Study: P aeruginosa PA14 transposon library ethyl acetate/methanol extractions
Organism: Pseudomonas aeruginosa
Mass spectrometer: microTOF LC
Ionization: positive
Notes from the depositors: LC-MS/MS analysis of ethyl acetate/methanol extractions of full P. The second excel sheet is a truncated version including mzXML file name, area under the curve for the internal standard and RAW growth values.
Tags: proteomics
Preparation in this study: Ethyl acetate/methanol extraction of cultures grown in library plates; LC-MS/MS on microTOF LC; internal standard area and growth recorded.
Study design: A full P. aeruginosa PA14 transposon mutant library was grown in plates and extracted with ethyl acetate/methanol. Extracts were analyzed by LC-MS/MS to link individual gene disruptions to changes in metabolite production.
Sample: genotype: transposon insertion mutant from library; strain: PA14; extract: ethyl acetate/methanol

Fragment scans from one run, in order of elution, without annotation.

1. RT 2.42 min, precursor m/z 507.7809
217.118	100
314.169	37
363.176	31
345.172	21
110.072	21
474.211	17
228.119	15
328.173	15
431.242	15
191.086	13
473.224	12
293.127	11
234.097	11
284.150	11

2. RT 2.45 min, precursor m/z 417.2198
155.084	100
127.088	38
147.110	12
120.078	11
229.160	10
274.151	10
116.075	10
217.129	10
70.067	8
117.093	7
302.138	6
263.140	6
315.133	6
262.107	5

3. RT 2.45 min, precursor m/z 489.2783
261.128	100
233.131	94
211.140	71
183.151	60
136.076	52
279.136	27
245.131	21
374.196	15
376.190	15
227.109	12
116.070	11
341.189	11
70.064	10
212.143	8

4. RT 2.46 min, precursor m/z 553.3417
229.155	100
309.148	26
211.147	26
325.187	25
212.104	23
183.149	16
440.249	15
195.080	13
326.188	13
343.193	12
167.079	12
230.153	10
267.136	8
70.066	7

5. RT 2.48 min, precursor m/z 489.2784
233.132	100
211.145	85
136.075	56
261.125	44
279.137	39
183.148	32
376.180	19
184.157	12
263.141	12
86.096	10
116.072	10
377.182	10
229.152	8
137.082	8

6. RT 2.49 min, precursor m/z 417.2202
155.084	100
127.088	32
120.078	17
217.133	14
171.116	11
128.093	10
245.147	10
156.090	8
213.050	8
70.066	7
185.072	7
322.931	7
186.088	7
296.136	7

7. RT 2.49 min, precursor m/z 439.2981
326.208	100
229.154	86
183.150	78
211.148	60
98.059	20
86.096	16
70.064	14
230.163	13
324.231	10
195.119	10
312.164	10
153.067	9
255.178	9
160.045	8

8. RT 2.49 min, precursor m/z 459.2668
263.137	100
360.194	61
169.135	33
264.142	16
361.194	15
197.130	12
70.066	9
226.121	9
114.058	8
195.114	8
126.059	6
229.146	6
370.926	5
213.112	5

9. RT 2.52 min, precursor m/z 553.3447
229.155	100
212.104	39
325.188	27
309.147	19
440.249	18
183.152	14
343.197	13
211.144	13
267.135	9
326.182	9
195.078	8
167.085	7
184.115	7
230.160	6

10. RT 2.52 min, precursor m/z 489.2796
211.144	100
261.124	84
245.133	79
233.131	73
183.150	67
136.079	66
376.188	38
212.146	31
279.140	29
263.137	26
70.067	24
154.076	21
86.098	15
280.141	14

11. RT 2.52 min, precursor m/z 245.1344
154.074	100
120.080	59
172.113	35
153.064	24
103.056	21
245.134	14
95.034	9
188.067	8
119.074	8
198.065	7
170.083	7
199.134	7
155.080	7
98.048	7

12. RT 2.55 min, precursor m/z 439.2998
326.208	100
229.156	97
183.151	43
211.145	35
86.095	16
70.067	15
327.213	10
230.154	9
126.053	6
212.151	5
98.061	4
184.158	4

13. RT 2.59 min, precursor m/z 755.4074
229.155	100
440.253	86
212.106	70
184.108	19
441.255	18
213.107	11
413.205	11
316.155	10
167.083	9
343.199	8
195.081	8
527.245	8
414.166	8
309.155	7

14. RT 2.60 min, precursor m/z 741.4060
230.113	100
484.286	51
155.084	47
512.293	38
365.213	36
741.397	35
337.225	30
594.325	25
513.283	19
252.143	15
217.135	14
366.213	13
229.160	13
285.198	13

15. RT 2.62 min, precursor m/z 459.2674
263.142	100
360.194	71
169.135	40
264.143	17
361.190	16
197.127	15
70.065	10
195.113	7
364.222	7
167.113	6
170.134	6
217.135	5
245.131	4
233.123	4

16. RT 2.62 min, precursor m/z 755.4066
212.106	100
229.155	91
440.252	72
441.247	23
213.106	23
195.072	16
413.204	16
184.108	15
325.196	15
442.252	14
360.210	13
230.165	11
309.147	11
527.262	10

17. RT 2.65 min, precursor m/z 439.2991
211.145	100
183.150	100
229.156	34
326.207	21
86.097	14
116.073	12
212.151	10
324.227	8
327.211	8
184.156	5
70.068	5
230.163	5

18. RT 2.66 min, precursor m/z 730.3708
244.168	100
217.135	32
730.360	29
226.155	26
488.288	22
147.112	18
245.164	13
340.134	13
487.200	13
70.065	12
459.201	11
489.285	9
243.088	8
391.236	7

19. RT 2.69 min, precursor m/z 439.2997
211.144	100
183.150	99
229.155	22
116.073	16
184.157	12
86.096	10
326.210	10
70.067	8
212.147	8
98.059	6
324.231	6
126.059	5
230.158	5

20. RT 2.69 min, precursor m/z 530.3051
229.154	100
155.084	36
286.173	34
383.230	27
245.131	24
230.160	17
217.136	17
127.085	15
240.170	8
302.152	7
393.213	6
121.086	6
246.136	5
399.201	5

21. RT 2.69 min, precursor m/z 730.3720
244.168	100
730.365	30
217.132	29
226.156	22
488.283	17
245.165	12
340.130	12
243.078	10
70.066	9
391.238	9
130.088	6
167.080	6
341.136	5
492.023	5

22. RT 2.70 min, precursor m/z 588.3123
344.183	100
199.105	47
227.102	34
217.141	24
345.189	18
491.236	17
381.663	15
229.122	15
440.245	13
245.121	12
218.132	12
169.057	10
436.215	10
343.169	10

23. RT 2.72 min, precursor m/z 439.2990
183.151	100
211.144	86
229.156	25
212.147	17
184.152	16
326.208	16
70.066	14
86.097	14
324.230	7
116.072	6

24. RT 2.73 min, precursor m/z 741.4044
230.116	100
512.285	64
337.223	31
485.298	30
217.137	28
302.147	26
484.303	20
365.218	19
371.216	16
513.279	16
498.267	15
284.143	14
211.143	14
120.080	13

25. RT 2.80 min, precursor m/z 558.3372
263.141	100
360.193	80
264.147	18
361.201	16
195.110	9
171.148	7
215.027	6
231.152	6
391.685	6
509.351	6
183.096	6
201.127	6
199.146	6
246.146	6

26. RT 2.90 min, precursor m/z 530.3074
229.156	100
155.082	33
127.089	19
230.160	10
284.139	9

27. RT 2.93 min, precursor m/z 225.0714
179.061	100
207.058	27
152.052	8
180.071	7
153.052	7
178.030	5
181.082	5
197.070	4

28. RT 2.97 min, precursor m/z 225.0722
179.062	100
207.056	42
180.065	20
208.063	15
152.047	12
225.072	10
171.058	7
197.073	6
170.059	6
155.983	5
198.074	5
204.030	5
209.068	4
196.088	4

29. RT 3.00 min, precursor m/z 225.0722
179.061	100
207.059	35
180.065	16
197.075	11
152.053	10
181.073	8
170.064	6
150.031	4
208.053	4

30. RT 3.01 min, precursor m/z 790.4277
383.229	100
229.155	65
384.232	31
286.178	30
233.130	27
261.123	20
505.257	16
217.131	16
270.152	15
408.189	15
127.105	15
230.163	14
530.287	14
390.179	13

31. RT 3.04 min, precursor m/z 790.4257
383.232	100
229.154	48
790.415	36
261.120	35
233.128	24
286.173	18
384.240	14
121.086	13
230.154	10
155.085	9
287.181	9
337.217	9
217.134	8
534.261	8

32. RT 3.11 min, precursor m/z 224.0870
179.061	100
207.057	33
180.063	23
181.075	14
197.075	6
170.062	5
152.050	4

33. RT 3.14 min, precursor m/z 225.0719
179.060	100
207.056	48
180.062	15
170.065	11
197.073	10
208.060	7
181.079	6
193.074	5
153.052	5
171.054	5
152.051	4
178.039	4

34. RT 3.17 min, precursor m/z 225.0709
179.061	100
207.060	49
180.067	26
152.051	22
153.054	11
197.072	10
208.052	7
225.068	7
120.043	5
133.052	5
125.038	4
178.041	4

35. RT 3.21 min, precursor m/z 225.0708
179.061	100
207.057	20
225.069	14
180.072	8
178.030	8
171.054	5
197.073	5

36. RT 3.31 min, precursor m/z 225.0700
179.062	100
207.055	26
225.069	22
180.069	19
171.057	10
208.061	9
178.038	9
150.031	9
128.049	5
153.041	5
181.075	4

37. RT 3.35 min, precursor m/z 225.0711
179.061	100
207.058	45
180.063	15
153.043	12
152.054	11
197.067	9
171.057	7
208.060	7
178.033	5

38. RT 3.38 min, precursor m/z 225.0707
179.062	100
207.058	25
180.064	16
152.049	10
153.043	6
170.064	5
181.068	4
197.073	4

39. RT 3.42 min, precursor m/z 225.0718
179.062	100
207.057	28
180.064	14
152.050	9
197.071	7
208.060	5
171.055	5

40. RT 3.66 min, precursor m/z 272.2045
270.191	100
172.074	69
159.069	65
184.078	46
186.091	26
169.079	19
160.072	19
185.083	18
102.973	17
198.092	17
158.918	16
162.059	12
168.078	11

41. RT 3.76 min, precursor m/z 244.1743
244.173	100
159.069	86
172.078	37
184.076	21
146.055	11
160.070	8
242.156	8
162.053	7
147.086	7
198.092	7
173.085	6
185.086	6
214.121	5
175.061	5

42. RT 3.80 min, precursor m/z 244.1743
244.171	100
159.068	43
172.077	15
242.154	15
185.081	14
184.073	10
158.060	8
146.060	8
186.080	8
173.081	8
188.071	5
241.152	5
174.055	4
175.064	4

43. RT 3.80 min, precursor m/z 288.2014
288.202	100
270.189	74
286.181	60
159.067	49
160.076	31
184.075	18
185.082	18
198.094	18
271.195	17
186.084	15
161.079	14
183.070	13
199.101	13
188.069	12

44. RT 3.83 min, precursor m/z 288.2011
270.185	100
159.068	28
286.181	25
184.079	18
271.190	17
185.081	15
172.079	14
175.063	13
188.076	9
186.082	8
146.060	8
198.095	8
162.055	7
197.080	6

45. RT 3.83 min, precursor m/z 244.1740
159.070	100
172.077	53
184.076	53
242.158	43
93.057	10
177.070	10
175.057	9
186.087	9
145.053	9
146.060	9
120.043	8
187.046	8
213.078	8
198.083	7

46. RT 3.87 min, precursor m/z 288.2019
159.069	100
270.186	71
198.091	70
172.078	45
175.062	44
286.182	43
184.081	37
176.071	35
240.143	35
183.066	32
188.073	23
199.095	23
145.058	22
162.054	21

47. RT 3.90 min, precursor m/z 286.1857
286.184	100
162.054	32
198.093	28
175.067	27
188.072	27
184.075	27
159.068	24
158.060	23
201.073	20
202.085	19
172.077	13
156.079	11
216.096	10
240.134	10

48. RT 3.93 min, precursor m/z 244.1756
159.069	100
172.076	35
184.075	28
242.153	12
185.081	11
160.070	11
173.080	6
186.081	4

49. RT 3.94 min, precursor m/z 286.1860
159.067	100
158.059	74
160.071	45
172.076	44
188.064	44
175.061	42
198.093	42
182.094	40
184.074	37
162.051	31
174.060	27
186.068	27
185.080	25
284.198	25

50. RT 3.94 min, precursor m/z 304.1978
286.182	100
159.069	26
184.080	21
287.182	20
176.070	16
175.059	14
146.060	12
183.067	11
75.044	9
302.169	9
188.070	9
171.057	8
288.191	8
162.051	8

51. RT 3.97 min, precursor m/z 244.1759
244.172	100
159.068	32
172.077	15
160.072	11
184.078	3
173.082	3
130.067	2
158.059	2
185.081	2

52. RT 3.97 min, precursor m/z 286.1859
286.182	100
184.075	35
198.088	30
175.061	23
172.076	19
186.088	19
183.066	18
158.062	18
199.095	17
159.070	17
160.077	16
145.054	15
200.074	13
173.077	13

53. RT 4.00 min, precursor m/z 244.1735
244.171	100
159.074	27
172.076	18
160.076	15
186.050	15
185.076	8
187.063	5
147.066	5
154.071	5
174.084	5
217.981	4
242.138	4

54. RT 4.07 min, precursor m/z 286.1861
159.069	100
184.077	86
175.068	74
146.058	40
199.094	39
186.080	36
158.062	36
198.090	32
172.075	29
183.067	27
188.074	21
284.194	21
162.056	19
176.071	18

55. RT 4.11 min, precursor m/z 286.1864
184.076	100
198.093	80
175.064	56
159.069	51
160.075	31
199.095	28
162.057	28
158.061	27
176.070	26
183.071	24
188.070	24
185.081	23
173.084	20
171.065	17

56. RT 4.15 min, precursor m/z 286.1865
198.090	100
159.068	97
184.078	63
175.063	45
172.077	37
162.055	37
183.071	29
185.084	29
130.068	28
188.071	27
199.102	26
240.139	22
176.074	21
202.086	19

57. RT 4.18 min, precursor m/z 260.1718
175.064	100
147.069	18
188.073	18
146.061	12
176.068	11

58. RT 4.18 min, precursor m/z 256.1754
186.055	100
175.063	86
188.072	38
146.059	33
176.071	31
202.095	25
159.069	23
172.078	18
185.080	17
166.059	14
174.063	14
147.066	13
162.051	13
183.057	13

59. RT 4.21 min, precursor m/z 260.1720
175.065	100
188.072	14
147.069	14
146.061	12
176.069	12
189.078	4

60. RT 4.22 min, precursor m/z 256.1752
186.059	100
175.061	89
184.079	63
188.075	35
159.068	33
185.083	29
146.060	28
202.086	26
187.054	21
176.066	18
198.083	15
168.078	15
147.079	14
172.072	14

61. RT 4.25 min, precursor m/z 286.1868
198.093	100
159.070	92
184.077	87
185.083	61
172.078	40
158.059	40
175.062	39
162.054	37
183.069	34
188.073	33
186.080	31
199.097	26
212.103	26
146.060	18

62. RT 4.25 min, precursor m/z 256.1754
186.059	100
159.070	84
184.073	57
185.086	57
172.080	55
175.066	43
146.056	31
188.076	30
187.063	25
168.086	21
230.928	19
145.045	17
177.045	17
200.068	16

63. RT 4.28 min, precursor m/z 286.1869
159.070	100
198.092	87
184.075	69
175.063	51
186.086	43
158.060	38
172.078	35
183.071	30
162.055	28
185.083	23
146.060	20
160.078	19
188.073	19
174.056	16

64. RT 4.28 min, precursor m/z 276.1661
274.183	100
175.063	59
159.068	25
276.164	15
273.204	14
147.067	13
160.071	11
162.058	8
202.086	8
186.092	7
176.069	7
172.081	7
146.065	7
178.050	6

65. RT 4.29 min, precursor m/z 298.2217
298.218	100
172.077	54
184.076	22
159.071	20
200.107	18
296.213	14
188.074	14
197.083	12
211.082	12
160.073	11
198.093	11
144.095	10
162.059	10
230.116	10

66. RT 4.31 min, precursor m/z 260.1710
175.063	100
146.060	16
147.068	16
176.068	16
186.056	15
188.072	15
258.150	6
187.057	5
189.076	5

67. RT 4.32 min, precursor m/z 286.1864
159.068	100
184.077	69
198.093	57
158.059	48
162.059	40
172.078	39
185.083	36
284.204	31
186.083	30
175.063	30
183.070	25
146.058	17
200.104	15
199.096	13

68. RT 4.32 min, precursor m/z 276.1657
175.065	100
274.185	82
159.069	40
273.205	27
202.086	22
186.092	18
146.061	13
188.072	12
147.067	11
162.054	11
200.107	10
176.067	10
172.075	8
173.079	8

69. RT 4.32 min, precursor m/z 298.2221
298.219	100
159.066	42
172.076	23
173.077	20
158.065	12
160.078	12
185.083	11
211.089	10
222.085	9
194.102	9
259.154	9
228.138	9
200.107	8
184.076	8

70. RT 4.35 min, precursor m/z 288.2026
159.069	100
286.181	53
172.078	35
198.092	32
186.088	31
184.078	31
175.062	26
162.055	25
158.063	18
160.071	15
188.072	11
176.072	10
174.055	9
183.070	9

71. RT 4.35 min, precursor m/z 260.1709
175.064	100
186.057	35
146.061	29
188.071	25
258.152	21
147.067	21
176.068	11
187.061	4
201.077	4
200.082	4

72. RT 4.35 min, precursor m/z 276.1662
274.184	100
175.064	66
273.207	30
186.089	16
159.070	14
176.067	14
147.070	13
188.071	13
173.080	10
172.083	10
174.053	9
202.088	9
160.073	8
161.076	7

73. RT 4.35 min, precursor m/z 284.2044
184.076	100
198.090	88
172.077	54
159.070	48
186.059	39
212.111	24
183.066	23
158.059	23
199.098	18
185.083	17
175.061	13
268.174	12
162.054	12
202.089	10

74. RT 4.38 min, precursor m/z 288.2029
159.070	100
286.182	43
172.077	28
186.086	21
162.056	21
198.090	21
175.063	20
184.077	18
158.061	11
176.071	10
188.072	9
160.072	9
183.069	8
146.062	8

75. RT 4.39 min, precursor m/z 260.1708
260.168	100
175.063	34
186.057	16
188.072	10
176.068	8
147.067	6
258.152	6
146.063	5
189.075	3
202.089	3
159.066	2
200.072	2
187.061	2

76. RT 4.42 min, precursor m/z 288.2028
159.069	100
286.182	91
198.093	44
172.076	43
184.076	37
175.064	33
186.088	27
162.056	23
158.061	23
183.069	14
160.074	10
185.084	9
188.073	9
270.189	8

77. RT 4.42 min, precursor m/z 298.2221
172.076	100
159.070	91
184.079	18
186.088	18
160.070	16
210.096	15
296.198	13
198.083	11
130.062	10
173.090	10
200.069	10
214.131	10
162.051	9
194.902	9

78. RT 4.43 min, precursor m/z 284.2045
198.094	100
184.076	92
159.069	56
172.076	31
162.055	30
183.069	29
186.062	27
175.064	26
158.059	22
185.083	17
199.097	16
240.136	13
212.109	11
146.061	11

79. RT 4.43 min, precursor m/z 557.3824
270.185	100
288.197	52
272.200	49
286.182	49
271.191	15
273.213	14
289.199	14
292.103	12
285.991	10
217.079	10
179.069	8
287.206	8
159.071	7
262.954	7

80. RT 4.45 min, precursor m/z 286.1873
159.069	100
198.092	93
184.077	79
175.064	42
172.077	38
162.056	30
186.085	25
158.061	24
183.069	21
199.097	18
185.084	17
212.106	17
176.071	16
240.140	15

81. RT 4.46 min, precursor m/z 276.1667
274.181	100
175.064	48
188.071	15
273.205	11
176.070	9
276.167	8
146.060	7
189.078	6
147.069	5
178.047	4

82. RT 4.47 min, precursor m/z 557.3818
286.183	100
288.196	76
270.188	72
272.198	65
271.187	34
273.202	26
287.193	20
275.206	13
372.315	12
263.161	11
383.366	11
289.186	10
274.172	10
318.139	9

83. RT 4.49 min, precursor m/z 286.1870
198.091	100
159.068	99
184.077	82
172.075	43
175.064	42
158.060	30
162.056	29
186.085	24
185.083	22
183.069	19
146.057	16
284.202	14
160.074	14
188.071	14

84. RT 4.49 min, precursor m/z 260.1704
175.063	100
146.058	29
186.056	27
176.068	27
147.069	16
189.075	16
188.070	14
258.150	13
190.083	10
131.067	5
174.052	4

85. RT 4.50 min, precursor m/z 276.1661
274.184	100
175.065	41
188.076	10
273.208	9
176.070	8
146.059	7
147.067	7
276.165	6

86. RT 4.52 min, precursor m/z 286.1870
198.092	100
184.077	87
159.068	87
175.063	63
284.202	42
172.076	32
158.062	30
162.055	25
183.070	22
188.070	21
185.085	19
160.073	18
146.062	18
212.110	17

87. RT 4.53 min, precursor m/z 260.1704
175.062	100
186.060	38
188.074	28
146.063	16
176.067	14
147.070	14
258.159	14
189.074	12
202.098	9
253.957	9
119.067	8
252.955	6
172.075	6
158.059	6

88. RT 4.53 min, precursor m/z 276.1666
274.193	100
273.207	77
175.063	42
176.067	19
159.069	15
160.071	13
188.069	13
147.065	9
189.079	8
161.072	8
146.060	7
173.080	7
172.080	5

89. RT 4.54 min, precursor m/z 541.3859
270.187	100
272.202	83
271.189	18
273.205	14
185.087	6

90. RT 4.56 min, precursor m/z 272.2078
272.204	100
159.070	36
270.188	29
184.078	24
172.078	20
185.084	11
186.090	6
173.083	4
160.073	4
168.082	2

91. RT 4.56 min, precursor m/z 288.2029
288.199	100
159.069	32
175.064	14
286.182	10
186.088	10
172.076	9
162.056	8
188.072	5
146.062	4
160.071	3
176.069	3
200.105	3
270.185	3
147.068	3
